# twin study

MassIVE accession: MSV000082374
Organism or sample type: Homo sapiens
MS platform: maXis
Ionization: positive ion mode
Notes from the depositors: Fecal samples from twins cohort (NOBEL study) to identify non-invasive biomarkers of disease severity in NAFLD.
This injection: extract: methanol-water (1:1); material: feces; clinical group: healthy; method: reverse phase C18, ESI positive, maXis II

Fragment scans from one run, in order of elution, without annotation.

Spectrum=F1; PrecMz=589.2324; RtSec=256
Peak m/z, Relative intensity
589.236, 100
459.180, 28
123.020, 23
185.075, 21
109.043, 20
295.127, 19
470.147, 18
460.166, 17
188.107, 16
374.236, 16
226.124, 15
376.163, 14
357.289, 14
141.071, 13

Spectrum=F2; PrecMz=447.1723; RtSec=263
Peak m/z, Relative intensity
240.081, 100
212.086, 51
282.127, 38
360.103, 30
310.119, 28
196.069, 25
338.120, 19
211.076, 18
295.109, 18
213.071, 18
429.163, 18
294.128, 17
241.081, 17
165.066, 15

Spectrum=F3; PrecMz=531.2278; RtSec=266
Peak m/z, Relative intensity
394.184, 100
294.123, 38
380.126, 30
277.105, 29
196.067, 27
471.169, 27
233.072, 26
236.103, 25
306.091, 25
376.174, 25
332.142, 23
409.172, 23
489.184, 22
197.081, 22

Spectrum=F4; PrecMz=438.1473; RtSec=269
Peak m/z, Relative intensity
438.148, 100
436.286, 19
264.264, 7
418.272, 5
383.328, 2
281.224, 2
401.344, 2
164.103, 2
362.250, 2
345.281, 2
121.103, 2
282.288, 2
364.194, 2
180.036, 2

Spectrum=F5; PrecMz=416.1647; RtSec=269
Peak m/z, Relative intensity
341.118, 100
245.082, 43
277.102, 31
227.074, 25
323.106, 23
105.032, 19
233.074, 18
342.125, 17
131.083, 17
263.073, 17
227.124, 16
123.017, 15
129.033, 15
294.129, 14

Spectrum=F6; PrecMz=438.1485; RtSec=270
Peak m/z, Relative intensity
438.147, 100
436.282, 47
264.267, 12
282.283, 7
265.277, 7
395.105, 4
418.340, 4
182.086, 3
327.276, 3
198.048, 3
362.251, 3
396.104, 3
206.093, 3
337.139, 3

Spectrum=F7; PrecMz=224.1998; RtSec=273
Peak m/z, Relative intensity
224.202, 100
161.969, 7
123.112, 6
201.960, 6
170.150, 6
155.989, 5
160.037, 5
124.077, 4
181.103, 4
195.101, 4
215.025, 4

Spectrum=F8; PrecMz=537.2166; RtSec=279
Peak m/z, Relative intensity
537.215, 100
494.158, 41
402.112, 19
495.164, 16
407.115, 7
408.115, 5
496.173, 4
418.173, 4
422.148, 3
393.099, 3
494.215, 2
513.178, 2
421.144, 2
449.160, 2

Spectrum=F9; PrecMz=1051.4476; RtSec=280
Peak m/z, Relative intensity
537.216, 100
494.160, 63
538.218, 27
495.167, 22
402.114, 13
496.173, 5
403.115, 5

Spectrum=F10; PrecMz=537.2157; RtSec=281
Peak m/z, Relative intensity
537.216, 100
494.157, 38
495.163, 28
402.108, 20
407.113, 9
393.098, 4
418.180, 4
403.114, 4
408.121, 3
421.133, 3
402.148, 3
435.138, 3
440.111, 2
300.081, 2

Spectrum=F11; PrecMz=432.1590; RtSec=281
Peak m/z, Relative intensity
344.106, 100
123.023, 84
198.072, 56
295.113, 39
269.057, 34
94.064, 21
304.116, 18
197.074, 18
165.067, 13
185.075, 13
345.113, 12
313.125, 11
177.072, 10
241.069, 10

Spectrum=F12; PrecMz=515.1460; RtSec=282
Peak m/z, Relative intensity
394.115, 100
378.117, 35
473.102, 32
454.058, 29
249.067, 26
233.034, 23
380.064, 23
469.146, 20
470.052, 20
294.078, 20
395.120, 20
455.073, 18
196.032, 17
350.134, 15
